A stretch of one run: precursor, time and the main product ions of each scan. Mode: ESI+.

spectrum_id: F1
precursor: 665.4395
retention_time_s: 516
mz_array: [323.0881,339.2537,365.1393,401.2895,402.2925,445.3165,663.3936,663.4660,663.8945,665.4390]
intensity_array: [102,55,85,189,51,57,78,107,64,999]

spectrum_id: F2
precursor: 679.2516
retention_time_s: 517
mz_array: [337.1050,338.1071,365.1368,366.1407,367.1439,677.4451]
intensity_array: [429,77,999,224,29,37]

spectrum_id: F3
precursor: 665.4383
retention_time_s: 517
mz_array: [323.0880,325.1981,357.2672,365.1353,401.2884,445.3163,663.3878,663.4542,663.8912,665.4369]
intensity_array: [114,59,53,107,201,47,65,72,52,999]

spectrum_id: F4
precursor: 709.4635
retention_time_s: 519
mz_array: [175.1325,323.0857,357.2618,365.1373,366.1403,367.1132,401.2878,445.3169,707.4840,709.4662]
intensity_array: [51,95,50,471,105,49,109,55,52,999]

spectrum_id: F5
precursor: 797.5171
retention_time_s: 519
mz_array: [323.0891,367.1137,401.2873,411.1371,445.3143,446.3129,489.3372,551.3012,795.5519,797.5166]
intensity_array: [40,56,44,24,63,20,28,21,36,999]

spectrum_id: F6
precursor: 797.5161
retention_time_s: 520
mz_array: [323.0883,367.1139,383.2761,401.2885,411.1413,445.3145,446.3148,489.3406,795.5396,797.5167]
intensity_array: [44,52,21,34,30,63,20,22,30,999]

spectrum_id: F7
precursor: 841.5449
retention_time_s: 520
mz_array: [323.0909,367.1150,401.2857,445.3158,455.1716,489.3404,490.3395,507.2716,839.5670,841.5432]
intensity_array: [22,27,22,46,13,49,12,13,22,999]

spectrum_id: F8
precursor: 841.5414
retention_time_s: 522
mz_array: [323.0903,367.1130,401.2925,411.1385,427.3076,445.3130,489.3405,533.3674,839.5687,841.5439]
intensity_array: [31,39,19,19,18,41,35,17,30,999]

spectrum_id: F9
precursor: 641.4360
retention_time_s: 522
mz_array: [115.0754,325.1984,326.2038,337.1062,338.1054,637.8940,638.3785,639.3736,639.4332,641.4332]
intensity_array: [59,460,121,496,89,49,73,65,70,999]

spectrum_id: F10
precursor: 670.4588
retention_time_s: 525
mz_array: [157.1026,325.1994,365.1381,366.1376,667.3856,667.4429,667.5170,668.4467,668.5127,670.4578]
intensity_array: [15,46,69,21,28,104,66,33,37,999]

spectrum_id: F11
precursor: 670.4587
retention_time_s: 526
mz_array: [325.1994,365.1359,366.1411,447.2949,667.4396,667.5199,668.4077,668.4647,668.5154,670.4583]
intensity_array: [42,57,19,18,65,47,15,26,18,999]

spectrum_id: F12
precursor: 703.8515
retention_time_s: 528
mz_array: [99.0821,108.0881,117.0927,175.1323,357.2647,365.1379,366.1391,540.4634,687.4833,701.5234]
intensity_array: [91,86,128,132,95,999,188,238,166,146]

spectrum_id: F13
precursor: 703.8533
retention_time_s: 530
mz_array: [117.0911,175.1327,233.1753,365.1368,366.1376,401.2897,540.4583,687.4786,701.4827,701.5229]
intensity_array: [175,81,80,999,131,93,141,137,111,186]

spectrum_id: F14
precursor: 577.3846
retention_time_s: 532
mz_array: [261.1147,313.2367,337.1071,357.2628,365.1339,393.2029,437.2273,575.3317,575.4134,577.3852]
intensity_array: [79,240,211,144,100,97,252,52,350,999]

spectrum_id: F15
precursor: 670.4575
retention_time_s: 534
mz_array: [197.0065,325.1974,326.2041,365.1364,366.1409,407.2046,666.4424,667.4496,668.4418,670.4567]
intensity_array: [30,87,26,124,49,38,28,215,77,999]

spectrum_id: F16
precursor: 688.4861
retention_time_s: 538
mz_array: [117.0898,175.1342,233.1719,389.2525,447.2930,505.3391,563.3811,621.4243,679.4620,686.4487]
intensity_array: [785,534,423,999,874,735,560,505,441,476]

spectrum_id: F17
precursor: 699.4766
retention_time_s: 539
mz_array: [117.0917,157.1030,175.1349,389.2563,447.2902,505.3340,563.3747,621.4180,697.4736,699.4783]
intensity_array: [32,15,20,15,14,14,16,14,17,999]

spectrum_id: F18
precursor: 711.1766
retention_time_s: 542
mz_array: [108.0861,117.0907,175.1317,279.0614,323.0866,357.2620,365.1380,366.1394,401.2872,709.4646]
intensity_array: [67,77,72,59,57,119,167,115,53,999]

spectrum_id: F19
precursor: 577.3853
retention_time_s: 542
mz_array: [146.9823,261.1107,313.2380,337.1050,349.1755,357.2597,393.2026,437.2267,575.4142,577.3849]
intensity_array: [72,133,162,195,75,113,100,180,262,999]

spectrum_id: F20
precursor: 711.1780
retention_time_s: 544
mz_array: [108.0865,117.0908,137.1066,166.1282,323.0883,357.2636,365.1368,366.1383,401.2905,709.4622]
intensity_array: [87,119,68,71,77,76,187,138,100,999]

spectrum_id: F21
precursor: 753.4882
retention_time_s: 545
mz_array: [323.0883,339.2529,357.2625,367.1145,401.2867,402.2908,445.3119,751.5205,751.8595,753.4894]
intensity_array: [48,32,44,47,93,39,43,82,42,999]

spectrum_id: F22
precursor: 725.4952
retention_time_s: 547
mz_array: [117.0924,389.2500,409.2697,438.2912,621.3260,679.4608,723.4016,723.4778,723.5997,725.4951]
intensity_array: [70,60,62,59,65,54,77,631,149,999]

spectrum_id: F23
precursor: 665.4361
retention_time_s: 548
mz_array: [325.1963,357.2616,365.1376,401.2886,662.4391,662.9443,663.3055,663.4651,663.8013,665.4385]
intensity_array: [80,139,125,136,108,83,90,154,79,999]

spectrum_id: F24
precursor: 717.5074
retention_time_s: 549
mz_array: [117.0908,175.1322,380.2454,389.2507,438.2863,447.2935,496.3297,505.3353,621.4197,679.4605]
intensity_array: [999,605,475,773,451,823,399,674,479,408]

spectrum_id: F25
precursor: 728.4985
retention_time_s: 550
mz_array: [117.0910,175.1331,563.3799,621.4193,725.4980,725.8333,726.1654,726.5015,726.8348,728.4986]
intensity_array: [27,27,20,20,310,379,282,138,54,999]

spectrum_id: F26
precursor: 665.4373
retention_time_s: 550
mz_array: [279.0620,323.0877,325.1991,357.2631,365.1353,401.2903,662.4403,663.4680,663.8099,665.4383]
intensity_array: [52,68,97,125,123,119,46,150,47,999]

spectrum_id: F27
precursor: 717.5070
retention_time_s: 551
mz_array: [117.0913,175.1324,389.2511,409.2665,438.2916,447.2935,496.3318,505.3355,563.3757,679.4644]
intensity_array: [848,623,895,513,458,999,449,935,696,566]

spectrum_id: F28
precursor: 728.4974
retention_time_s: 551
mz_array: [117.0906,175.1336,389.2507,447.2937,725.4956,725.8307,726.1655,726.4998,726.8334,728.4980]
intensity_array: [27,18,20,23,238,243,182,89,48,999]

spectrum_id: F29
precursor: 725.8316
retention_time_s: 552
mz_array: [117.0910,157.1019,175.1320,389.2460,447.2935,505.3332,621.4224,723.3995,723.4805,725.8310]
intensity_array: [94,62,60,70,115,75,61,96,446,999]

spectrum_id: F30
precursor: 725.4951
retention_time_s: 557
mz_array: [115.0753,157.1221,175.1307,337.1043,389.2490,438.2888,679.4582,723.3912,723.4816,725.4960]
intensity_array: [65,65,89,80,77,68,61,159,441,999]

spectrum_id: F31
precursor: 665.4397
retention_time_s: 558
mz_array: [279.0616,313.2364,323.0912,325.1995,357.2568,365.1332,401.2868,646.9484,663.4696,665.4382]
intensity_array: [62,32,45,82,109,95,98,32,185,999]

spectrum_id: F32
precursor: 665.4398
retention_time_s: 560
mz_array: [295.2247,323.0855,325.1975,339.2489,357.2643,365.1379,401.2826,437.2227,663.4650,665.4388]
intensity_array: [49,65,112,52,143,171,93,56,267,999]

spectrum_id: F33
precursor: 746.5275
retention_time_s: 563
mz_array: [117.0914,175.1324,233.1745,389.2516,447.2906,505.3365,563.3772,621.4155,737.5061,744.8430]
intensity_array: [787,680,424,844,999,925,848,756,464,588]

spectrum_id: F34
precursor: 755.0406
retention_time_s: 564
mz_array: [117.0916,157.1021,186.1246,389.2515,445.3067,447.2939,505.3396,621.4147,679.4558,753.4890]
intensity_array: [130,134,102,167,102,164,117,120,127,999]

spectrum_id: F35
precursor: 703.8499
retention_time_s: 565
mz_array: [108.0865,115.0762,117.0909,157.1229,175.1339,233.1738,365.1359,366.1393,384.3253,401.3511]
intensity_array: [76,151,254,96,180,94,999,170,102,92]

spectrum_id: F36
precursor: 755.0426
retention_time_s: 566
mz_array: [117.0907,157.1052,175.1321,389.2500,445.3099,447.2892,505.3413,563.3737,621.4188,753.4884]
intensity_array: [124,119,127,114,115,97,131,118,96,999]

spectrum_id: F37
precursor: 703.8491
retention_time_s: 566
mz_array: [87.0431,99.0803,108.0862,117.0912,175.1317,233.1743,365.1355,366.1401,384.3284,701.5048]
intensity_array: [101,119,116,141,173,117,999,143,177,106]

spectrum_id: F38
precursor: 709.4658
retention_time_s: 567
mz_array: [108.0864,117.0922,137.1057,157.1206,175.1316,233.1743,365.1375,366.1398,707.4975,709.4626]
intensity_array: [161,155,118,94,121,131,999,292,98,635]

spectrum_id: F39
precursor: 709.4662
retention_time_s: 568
mz_array: [108.0860,117.0914,137.1065,157.1218,175.1324,233.1747,365.1365,366.1418,505.3374,709.4662]
intensity_array: [133,105,85,70,100,69,999,137,68,484]

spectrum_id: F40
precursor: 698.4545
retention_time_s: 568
mz_array: [108.0857,115.0731,117.0919,227.1293,337.1069,384.3267,665.5948,675.4631,675.9620,698.4510]
intensity_array: [59,63,43,68,72,178,54,82,55,999]

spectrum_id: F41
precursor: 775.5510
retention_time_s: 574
mz_array: [117.0906,175.1324,233.1753,389.2510,447.2926,505.3354,563.3748,621.4207,679.4607,737.5082]
intensity_array: [767,629,392,696,999,847,664,681,554,449]

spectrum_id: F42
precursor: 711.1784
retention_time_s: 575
mz_array: [87.0433,108.0866,115.0743,117.0905,137.1076,175.1318,365.1352,366.1402,621.4164,709.4639]
intensity_array: [125,285,154,274,104,216,489,443,176,999]

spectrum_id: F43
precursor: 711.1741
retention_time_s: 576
mz_array: [108.0866,117.0908,175.1308,233.1722,323.0840,365.1359,366.1399,505.3375,679.4620,709.4641]
intensity_array: [179,211,154,140,118,737,395,140,136,999]

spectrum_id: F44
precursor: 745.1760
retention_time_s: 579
mz_array: [117.0909,438.2855,438.7872,467.3117,496.8350,505.3381,679.4590,742.4986,743.5084,745.1779]
intensity_array: [43,34,36,62,33,35,32,72,33,999]

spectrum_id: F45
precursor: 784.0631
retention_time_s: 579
mz_array: [117.0923,186.1234,389.2506,447.2960,505.3384,621.4158,725.5004,725.8373,726.1696,781.5391]
intensity_array: [849,582,683,902,999,688,809,971,874,538]

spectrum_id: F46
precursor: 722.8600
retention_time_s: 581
mz_array: [87.0443,99.0814,108.0864,115.0751,117.0910,157.1227,159.1377,175.1344,233.1736,291.2169]
intensity_array: [165,321,224,242,999,164,106,625,269,124]

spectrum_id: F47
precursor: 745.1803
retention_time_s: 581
mz_array: [117.0931,409.2708,438.2914,447.2959,467.3101,467.8057,496.3358,525.8522,563.3832,745.1765]
intensity_array: [44,41,29,25,26,28,36,27,28,999]

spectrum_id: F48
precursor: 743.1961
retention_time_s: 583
mz_array: [117.0892,438.2890,467.3045,496.3336,525.3521,525.8459,563.3792,583.8946,679.4537,737.4927]
intensity_array: [505,662,999,633,721,516,633,823,571,534]

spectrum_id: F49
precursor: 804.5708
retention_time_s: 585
mz_array: [117.0915,389.2513,447.2914,505.3354,563.3765,621.4164,737.5030,744.8433,745.1780,745.5110]
intensity_array: [750,730,999,644,657,675,629,650,937,704]

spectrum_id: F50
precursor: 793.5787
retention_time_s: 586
mz_array: [87.0455,99.0808,108.0864,115.0758,117.0902,137.1062,157.1221,166.1278,175.1331,233.1751]
intensity_array: [241,372,864,667,999,283,393,219,819,491]

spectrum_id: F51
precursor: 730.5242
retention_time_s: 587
mz_array: [99.0811,108.0858,117.0908,137.1051,157.1219,166.1280,175.1325,233.1736,447.2957,621.4180]
intensity_array: [401,913,999,605,502,365,797,609,391,329]

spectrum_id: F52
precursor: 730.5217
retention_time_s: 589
mz_array: [99.0814,108.0863,115.0758,117.0907,137.1054,157.1219,175.1319,233.1741,447.2933,679.4574]
intensity_array: [383,999,535,972,472,515,713,510,463,406]

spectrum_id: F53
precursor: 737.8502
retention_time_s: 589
mz_array: [117.0916,380.2459,409.2666,438.2868,447.2933,467.3096,467.8111,496.3306,505.3327,525.3519]
intensity_array: [542,601,999,843,556,757,535,583,461,717]

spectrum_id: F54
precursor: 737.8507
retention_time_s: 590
mz_array: [380.2474,389.2519,409.2674,438.2867,438.7912,447.2929,467.3081,467.8110,496.3300,525.3526]
intensity_array: [631,645,829,909,530,570,999,534,989,710]

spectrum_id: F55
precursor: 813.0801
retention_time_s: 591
mz_array: [115.0765,117.0915,186.1223,337.1037,447.2920,505.3297,506.3388,563.3735,679.4662,795.5430]
intensity_array: [335,448,580,933,688,353,414,999,497,321]

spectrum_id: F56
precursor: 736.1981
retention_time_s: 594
mz_array: [380.2436,389.2497,409.2678,438.2881,438.7891,447.2925,467.3103,496.3307,525.3530,554.3695]
intensity_array: [481,423,812,999,453,472,999,440,683,437]

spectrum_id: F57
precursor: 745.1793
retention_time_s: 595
mz_array: [117.0907,262.2513,380.2493,409.2643,438.2877,467.3106,496.3266,525.3484,737.5053,745.1791]
intensity_array: [37,42,30,43,26,29,35,26,32,999]

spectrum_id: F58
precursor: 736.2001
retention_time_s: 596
mz_array: [380.2454,389.2505,409.2669,438.2869,447.2912,467.3088,496.3309,496.8340,525.3541,554.3715]
intensity_array: [731,456,771,999,535,848,604,410,597,443]

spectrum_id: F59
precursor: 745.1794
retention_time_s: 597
mz_array: [117.0914,262.2529,380.2443,389.2515,438.2845,447.2931,467.3098,496.3290,737.4985,745.1772]
intensity_array: [29,63,26,28,37,27,63,40,36,999]

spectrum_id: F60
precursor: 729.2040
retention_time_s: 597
mz_array: [108.0857,115.0746,117.0913,137.1060,157.1214,166.1275,175.1326,195.1477,233.1739,505.3326]
intensity_array: [994,440,999,579,537,438,731,464,461,412]

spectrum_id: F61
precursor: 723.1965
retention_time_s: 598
mz_array: [87.0458,99.0792,108.0852,115.0756,117.0910,118.0951,137.1064,157.1224,175.1337,233.1741]
intensity_array: [243,232,234,459,999,135,226,264,595,374]

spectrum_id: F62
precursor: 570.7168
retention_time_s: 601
mz_array: [138.0911,156.1008,174.0687,203.0934,232.1160,249.0675,389.2527,505.3426,568.4954,570.7178]
intensity_array: [35,24,29,77,43,25,35,26,42,999]

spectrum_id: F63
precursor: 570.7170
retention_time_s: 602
mz_array: [138.0917,174.0712,175.0713,204.0908,247.0515,337.1129,389.2571,568.4892,570.7176]
intensity_array: [44,24,45,33,26,23,28,65,999]

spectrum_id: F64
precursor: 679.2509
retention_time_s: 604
mz_array: [337.1040,338.1121,365.1365,366.1375,677.4103]
intensity_array: [484,68,999,225,51]

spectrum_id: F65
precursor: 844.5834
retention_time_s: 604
mz_array: [117.0924,157.1227,215.1424,389.2498,447.2933,563.3704,621.4248,679.4644,737.5086,844.5810]
intensity_array: [20,20,24,19,35,18,29,21,17,999]

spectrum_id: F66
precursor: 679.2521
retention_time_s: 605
mz_array: [337.1046,338.1109,365.1364,366.1397,367.1439,677.4116]
intensity_array: [472,113,999,152,35,44]

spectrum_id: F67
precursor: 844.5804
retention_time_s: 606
mz_array: [115.0770,117.0904,186.1247,337.1019,365.1365,737.5034,788.5240,844.5821]
intensity_array: [36,40,56,38,43,42,31,999]

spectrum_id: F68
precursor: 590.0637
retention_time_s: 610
mz_array: [155.0768,174.0686,203.0918,204.0962,232.1137,249.0641,447.2915,481.2223,559.0122,590.0641]
intensity_array: [35,28,28,23,35,26,28,20,24,999]

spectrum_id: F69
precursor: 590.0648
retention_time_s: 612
mz_array: [155.0768,161.0823,174.0696,203.0895,204.0899,261.1374,307.1036,389.2532,447.2878,590.0657]
intensity_array: [25,31,33,46,23,21,24,23,26,999]

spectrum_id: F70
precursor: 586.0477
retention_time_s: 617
mz_array: [174.0735,380.2464,389.2512,409.2657,438.2935,447.2937,467.3039,558.0159,583.4039,586.0435]
intensity_array: [219,320,364,410,337,336,202,999,232,431]

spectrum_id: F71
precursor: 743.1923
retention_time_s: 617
mz_array: [99.0812,108.0874,117.0904,175.1331,186.1194,233.1742,409.2679,467.3068,505.3336,679.4550]
intensity_array: [368,439,999,815,349,692,571,453,373,458]

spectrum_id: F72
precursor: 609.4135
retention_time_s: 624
mz_array: [174.0712,204.0912,232.1122,331.2127,389.2496,409.2658,447.2993,505.3374,563.3762,609.4120]
intensity_array: [33,19,20,18,22,18,25,23,26,999]

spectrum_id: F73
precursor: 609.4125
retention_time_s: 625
mz_array: [155.0752,174.0716,175.0702,232.1137,249.0637,313.1981,389.2518,447.2925,505.3349,609.4122]
intensity_array: [18,46,16,17,17,16,22,28,26,999]

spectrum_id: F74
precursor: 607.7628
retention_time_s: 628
mz_array: [155.0771,175.0691,203.0901,232.1110,261.1342,313.1999,389.2528,447.2915,505.3369,563.3752]
intensity_array: [669,518,504,607,529,479,697,999,783,741]

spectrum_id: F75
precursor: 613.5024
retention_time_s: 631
mz_array: [108.0860,233.1785,445.2781,609.7438,610.0818,610.4159,610.7449,611.0820,611.3885,613.5014]
intensity_array: [25,10,13,56,225,92,41,16,20,999]

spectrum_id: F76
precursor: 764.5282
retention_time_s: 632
mz_array: [175.1321,186.1202,232.1138,438.2911,438.7871,467.3098,496.3298,679.4660,737.5055,764.5251]
intensity_array: [55,55,47,69,50,101,89,48,60,999]

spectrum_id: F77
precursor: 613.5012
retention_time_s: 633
mz_array: [108.0843,157.1224,175.1348,389.2507,447.2920,610.0808,610.4202,610.7504,611.3897,613.5020]
intensity_array: [109,88,105,72,121,197,173,85,71,999]

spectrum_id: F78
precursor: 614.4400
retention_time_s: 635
mz_array: [87.0462,108.0861,117.0911,137.1058,157.1201,175.1335,389.2527,447.2903,505.3373,563.3735]
intensity_array: [336,999,885,506,558,650,533,462,533,583]

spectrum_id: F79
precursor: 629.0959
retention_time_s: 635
mz_array: [117.0910,175.0700,389.2549,438.2835,447.2908,496.3261,505.3259,525.3597,621.4059,629.0942]
intensity_array: [22,33,35,18,42,28,18,19,25,999]

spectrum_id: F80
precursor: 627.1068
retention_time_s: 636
mz_array: [232.1133,447.2922,477.9906,505.3365,542.0127,560.0209,563.3717,623.0344,624.0342,625.0332]
intensity_array: [43,48,48,42,94,55,40,104,999,171]

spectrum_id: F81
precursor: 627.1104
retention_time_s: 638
mz_array: [409.2689,438.2860,447.2940,505.3301,542.0104,621.4168,623.0346,624.0338,624.3828,625.0380]
intensity_array: [43,47,50,42,73,45,91,999,41,106]

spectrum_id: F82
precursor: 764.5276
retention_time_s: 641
mz_array: [117.0883,380.2499,409.2692,467.3094,496.3344,525.3467,525.8538,621.4153,737.5056,764.5244]
intensity_array: [49,75,59,61,52,45,47,61,49,999]

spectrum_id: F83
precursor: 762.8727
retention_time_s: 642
mz_array: [117.0901,174.0711,351.2258,409.2715,438.2855,447.2900,467.3151,496.3248,563.3740,679.4587]
intensity_array: [506,471,536,999,702,468,822,577,528,503]

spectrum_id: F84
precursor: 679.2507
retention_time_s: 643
mz_array: [270.8714,288.8784,290.8833,337.1059,338.1077,365.0636,365.1353,366.1400,367.1462,677.4061]
intensity_array: [43,43,24,583,116,30,999,226,45,71]

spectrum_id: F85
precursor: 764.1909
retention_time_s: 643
mz_array: [203.0920,380.2463,409.2715,438.2862,438.7885,496.3302,496.8237,525.3423,554.3723,764.1905]
intensity_array: [78,61,65,77,89,89,63,67,64,999]

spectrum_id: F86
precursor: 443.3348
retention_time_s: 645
mz_array: [399.2339,441.3077,443.3351]
intensity_array: [77,51,999]

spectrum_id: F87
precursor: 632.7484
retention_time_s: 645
mz_array: [108.0866,117.0901,286.8843,447.2921,628.7615,629.0959,629.4297,629.7633,630.0964,630.4323]
intensity_array: [48,50,60,50,72,463,999,522,246,80]

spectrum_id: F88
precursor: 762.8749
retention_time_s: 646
mz_array: [117.0918,409.2666,438.2857,467.3083,496.3328,505.3379,563.3827,621.4153,679.4626,737.5009]
intensity_array: [425,507,555,574,999,671,415,413,454,630]

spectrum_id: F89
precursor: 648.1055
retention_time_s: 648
mz_array: [232.1113,337.1042,338.1064,409.2660,447.2907,467.3012,496.3309,505.3363,563.3833,648.1050]
intensity_array: [28,371,50,31,42,27,31,31,27,999]

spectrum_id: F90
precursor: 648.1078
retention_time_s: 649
mz_array: [337.1050,338.1069,380.2510,389.2511,409.2629,447.2903,467.3080,525.3485,563.3763,648.1058]
intensity_array: [302,42,33,46,49,35,37,33,37,999]

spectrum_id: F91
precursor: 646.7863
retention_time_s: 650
mz_array: [203.0905,337.1053,389.2481,409.2680,438.2853,447.2936,496.3324,505.3344,563.3737,621.4174]
intensity_array: [256,999,510,297,368,341,254,302,397,304]

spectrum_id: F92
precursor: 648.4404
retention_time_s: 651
mz_array: [337.1042,380.2466,389.2523,409.2643,438.2859,447.2871,467.3044,505.3324,563.3819,648.4411]
intensity_array: [141,27,37,25,34,27,27,28,29,999]

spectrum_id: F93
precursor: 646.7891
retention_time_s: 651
mz_array: [337.1046,389.2524,409.2678,438.2885,447.2961,448.2997,467.3163,505.3392,563.3770,621.4189]
intensity_array: [999,622,423,362,539,325,389,537,447,403]

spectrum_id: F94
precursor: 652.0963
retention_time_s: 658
mz_array: [337.1048,338.1082,563.3779,621.4188,648.1028,648.4422,648.7757,649.1107,649.4453,649.7789]
intensity_array: [433,73,29,27,49,747,999,484,165,53]

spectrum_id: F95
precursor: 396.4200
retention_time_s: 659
mz_array: [396.4200]
intensity_array: [999]

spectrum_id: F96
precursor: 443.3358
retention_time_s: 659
mz_array: [259.0273,333.1102,389.1684,399.2491,443.3354]
intensity_array: [53,53,74,48,999]

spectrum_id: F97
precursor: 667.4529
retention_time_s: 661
mz_array: [117.0886,174.0713,325.2040,365.1412,389.2545,438.7930,447.2982,505.3309,621.4288,667.4538]
intensity_array: [54,44,45,56,69,49,62,49,67,999]

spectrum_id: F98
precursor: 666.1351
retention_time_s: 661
mz_array: [365.1383,380.2458,387.2303,409.2644,438.2880,447.2953,505.3346,563.3676,663.4726,664.4629]
intensity_array: [363,398,294,542,417,376,272,285,999,313]

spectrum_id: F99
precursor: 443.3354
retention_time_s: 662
mz_array: [315.0950,389.1789,399.2358,441.3158,443.3346]
intensity_array: [71,63,55,55,999]

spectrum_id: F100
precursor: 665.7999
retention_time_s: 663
mz_array: [313.1967,389.2518,438.2942,447.2891,448.2945,467.3159,496.3326,563.3763,621.4271,663.4699]
intensity_array: [726,913,784,813,922,726,755,999,798,908]

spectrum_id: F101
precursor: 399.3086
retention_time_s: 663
mz_array: [115.9635,117.9579,133.9743,396.4206,397.2912,397.4249,399.3089]
intensity_array: [212,62,82,163,55,82,999]

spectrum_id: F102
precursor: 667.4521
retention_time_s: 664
mz_array: [389.2509,438.2865,447.2939,467.3081,505.3318,525.3531,554.3724,563.3794,621.4185,667.4538]
intensity_array: [33,56,78,59,54,48,33,37,34,999]

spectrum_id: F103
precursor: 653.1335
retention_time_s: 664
mz_array: [87.0464,108.0853,117.0887,157.1217,175.1327,233.1759,337.1044,338.1049,389.2521,447.2916]
intensity_array: [55,108,93,72,95,51,999,204,65,65]

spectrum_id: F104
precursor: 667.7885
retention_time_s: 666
mz_array: [380.2454,389.2507,409.2685,438.2881,447.2941,467.3108,505.3343,563.3752,621.4188,667.7883]
intensity_array: [27,31,29,56,42,34,31,32,49,999]

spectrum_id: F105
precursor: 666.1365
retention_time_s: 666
mz_array: [380.2488,389.2534,409.2677,438.2879,447.2929,467.3072,467.8088,505.3367,563.3790,621.4198]
intensity_array: [421,521,606,793,999,441,491,876,483,699]

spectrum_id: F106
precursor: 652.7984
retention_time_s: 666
mz_array: [108.0856,115.0761,137.1075,166.1284,175.1324,233.1732,337.1055,338.1043,389.2510,447.2907]
intensity_array: [165,66,77,117,103,81,999,146,75,65]

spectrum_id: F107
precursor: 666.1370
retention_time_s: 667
mz_array: [380.2484,389.2510,409.2673,438.2856,447.2912,467.3079,496.3277,505.3333,563.3748,621.4175]
intensity_array: [613,874,645,767,770,563,916,999,632,835]

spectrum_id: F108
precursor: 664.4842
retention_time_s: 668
mz_array: [389.2527,409.2675,438.2860,438.7916,447.2926,467.3079,496.3315,505.3360,563.3795,621.4180]
intensity_array: [724,607,500,597,999,579,536,586,615,518]

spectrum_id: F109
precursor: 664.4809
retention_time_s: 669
mz_array: [380.2462,389.2534,409.2672,438.2881,447.2920,467.3079,496.3292,496.8331,505.3332,621.4206]
intensity_array: [999,739,799,746,737,574,706,513,871,822]

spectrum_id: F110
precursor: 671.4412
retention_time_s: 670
mz_array: [667.4572,667.7879,668.1234,668.4576,668.7922,669.1240,669.4495]
intensity_array: [60,803,999,558,196,61,24]

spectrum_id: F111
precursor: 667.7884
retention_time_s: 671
mz_array: [389.2520,409.2668,438.2898,438.7864,447.2935,496.3307,505.3361,563.3751,621.4176,667.7876]
intensity_array: [38,52,49,31,54,28,36,34,28,999]

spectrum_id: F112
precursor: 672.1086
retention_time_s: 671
mz_array: [249.0625,286.8839,447.2957,621.4260,667.7971,668.1238,668.4572,668.7925,669.1257,669.4523]
intensity_array: [90,64,77,63,79,268,999,678,377,61]

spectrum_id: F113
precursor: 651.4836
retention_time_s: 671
mz_array: [108.0859,117.0913,166.1270,175.1322,337.1039,338.1069,389.2493,447.2967,505.3351,648.4476]
intensity_array: [263,150,109,113,999,224,126,120,112,226]

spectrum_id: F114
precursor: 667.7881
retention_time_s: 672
mz_array: [380.2441,389.2508,409.2664,438.2870,447.2934,467.3045,496.3274,505.3340,621.4189,667.7890]
intensity_array: [28,28,44,53,46,30,29,42,42,999]

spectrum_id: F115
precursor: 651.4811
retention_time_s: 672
mz_array: [108.0849,137.1054,157.1227,166.1264,233.1733,337.1044,338.1077,447.2935,505.3332,621.4206]
intensity_array: [133,101,88,75,93,999,198,108,90,83]

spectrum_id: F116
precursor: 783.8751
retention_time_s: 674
mz_array: [175.1337,380.2523,409.2691,438.2869,438.7853,447.2947,467.3182,467.8136,496.3285,783.8746]
intensity_array: [120,82,141,126,108,93,124,86,90,999]

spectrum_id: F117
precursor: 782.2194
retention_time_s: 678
mz_array: [117.0932,175.1332,331.2119,409.2697,438.2891,447.2950,467.3171,496.8372,583.3940,737.5028]
intensity_array: [703,588,396,594,999,485,564,627,387,606]

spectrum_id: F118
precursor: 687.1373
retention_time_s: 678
mz_array: [313.2032,337.1057,409.2679,438.2795,438.7954,447.2961,467.3087,467.8078,679.4572,687.1352]
intensity_array: [43,47,56,58,58,40,78,45,82,999]

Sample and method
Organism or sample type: Homo sapiens
Instrument: maXis
Preparation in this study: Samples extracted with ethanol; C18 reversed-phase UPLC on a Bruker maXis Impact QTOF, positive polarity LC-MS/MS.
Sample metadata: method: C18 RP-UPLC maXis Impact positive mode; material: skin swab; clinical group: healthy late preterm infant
